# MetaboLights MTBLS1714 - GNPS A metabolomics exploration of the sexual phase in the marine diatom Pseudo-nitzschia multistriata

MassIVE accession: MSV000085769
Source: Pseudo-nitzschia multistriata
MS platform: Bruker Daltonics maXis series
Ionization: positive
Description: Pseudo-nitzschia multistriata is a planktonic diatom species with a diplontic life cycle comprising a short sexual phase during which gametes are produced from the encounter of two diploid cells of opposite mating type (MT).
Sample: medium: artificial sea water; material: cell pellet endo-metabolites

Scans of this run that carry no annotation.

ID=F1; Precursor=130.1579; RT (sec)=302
m/z & Height \\
74.0966 & 21 \\
130.1592 & 100 \\

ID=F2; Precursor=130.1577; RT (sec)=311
m/z & Height \\
74.0964 & 20 \\
130.1593 & 100 \\

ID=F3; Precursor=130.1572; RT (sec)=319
m/z & Height \\
57.0694 & 1 \\
74.0966 & 18 \\
130.1592 & 100 \\

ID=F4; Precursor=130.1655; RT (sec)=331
m/z & Height \\
74.0966 & 100 \\

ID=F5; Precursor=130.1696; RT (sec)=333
m/z & Height \\
74.0964 & 100 \\
75.0998 & 6 \\

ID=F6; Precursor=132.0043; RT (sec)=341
m/z & Height \\
74.0965 & 22 \\
130.1594 & 100 \\

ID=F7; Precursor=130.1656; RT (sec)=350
m/z & Height \\
57.0704 & 13 \\
74.0964 & 100 \\

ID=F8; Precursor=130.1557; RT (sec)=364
m/z & Height \\
74.0965 & 21 \\
88.9817 & 1 \\
130.1594 & 100 \\

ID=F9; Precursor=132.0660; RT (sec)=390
m/z & Height \\
74.0965 & 22 \\
130.1591 & 100 \\

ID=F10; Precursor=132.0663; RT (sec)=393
m/z & Height \\
74.0964 & 26 \\
130.1591 & 100 \\
132.0654 & 3 \\

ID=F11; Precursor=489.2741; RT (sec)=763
m/z & Height \\
81.0703 & 5 \\
84.0808 & 3 \\
120.0578 & 100 \\
121.0612 & 8 \\
122.0550 & 32 \\
123.1174 & 12 \\
146.0731 & 4 \\
202.1365 & 4 \\
489.2730 & 10 \\

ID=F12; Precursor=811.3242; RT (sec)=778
m/z & Height \\
409.1624 & 48 \\
410.1662 & 10 \\
425.1361 & 100 \\
426.1401 & 24 \\
427.1373 & 8 \\

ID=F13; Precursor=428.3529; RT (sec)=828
m/z & Height \\
91.0544 & 5 \\
105.0699 & 5 \\
142.1592 & 4 \\
150.1275 & 5 \\
182.1909 & 6 \\
406.1646 & 10 \\
406.6671 & 4 \\
428.3520 & 100 \\

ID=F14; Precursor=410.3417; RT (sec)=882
m/z & Height \\
105.0699 & 5 \\
119.0868 & 5 \\
128.0624 & 5 \\
196.2051 & 5 \\
265.1962 & 6 \\
410.3425 & 100 \\

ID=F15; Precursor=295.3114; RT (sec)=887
m/z & Height \\
81.0700 & 5 \\
137.0600 & 15 \\
166.1597 & 5 \\
295.3112 & 100 \\

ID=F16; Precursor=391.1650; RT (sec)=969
m/z & Height \\
335.1025 & 26 \\
336.1062 & 5 \\
391.1649 & 100 \\

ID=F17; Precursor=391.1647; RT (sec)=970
m/z & Height \\
335.1021 & 20 \\
336.1046 & 4 \\
391.1650 & 100 \\

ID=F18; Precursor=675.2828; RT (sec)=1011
m/z & Height \\
109.1016 & 5 \\
375.2521 & 3 \\
561.2178 & 4 \\
603.1896 & 5 \\
619.2206 & 6 \\
633.3083 & 4 \\
645.2361 & 3 \\
675.2830 & 100 \\

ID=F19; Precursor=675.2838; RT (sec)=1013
m/z & Height \\
109.1020 & 4 \\
375.2507 & 4 \\
561.2136 & 6 \\
603.1913 & 3 \\
619.2191 & 4 \\
633.3087 & 6 \\
675.2830 & 100 \\

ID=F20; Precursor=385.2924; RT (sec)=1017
m/z & Height \\
385.2566 & 12 \\
385.2925 & 100 \\

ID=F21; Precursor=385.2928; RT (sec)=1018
m/z & Height \\
385.2559 & 25 \\
385.2927 & 100 \\

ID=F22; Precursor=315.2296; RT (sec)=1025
m/z & Height \\
315.1636 & 20 \\
315.2300 & 100 \\

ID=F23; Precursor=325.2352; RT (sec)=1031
m/z & Height \\
191.1066 & 33 \\
325.2361 & 100 \\

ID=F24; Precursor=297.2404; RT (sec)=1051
m/z & Height \\
81.0696 & 4 \\
109.1010 & 4 \\
297.2407 & 100 \\

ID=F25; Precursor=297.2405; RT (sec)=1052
m/z & Height \\
297.2404 & 100 \\

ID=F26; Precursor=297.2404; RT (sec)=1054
m/z & Height \\
297.2404 & 100 \\

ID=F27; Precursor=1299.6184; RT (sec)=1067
m/z & Height \\
455.1365 & 29 \\
456.1407 & 7 \\
605.2409 & 22 \\
606.2439 & 9 \\
661.3041 & 100 \\
662.3076 & 37 \\
663.3093 & 7 \\

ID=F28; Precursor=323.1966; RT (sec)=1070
m/z & Height \\
321.2618 & 3 \\
323.1967 & 100 \\

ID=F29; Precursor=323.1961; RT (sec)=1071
m/z & Height \\
137.1326 & 3 \\
323.1965 & 100 \\

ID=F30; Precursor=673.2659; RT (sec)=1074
m/z & Height \\
109.1019 & 8 \\
673.2662 & 100 \\
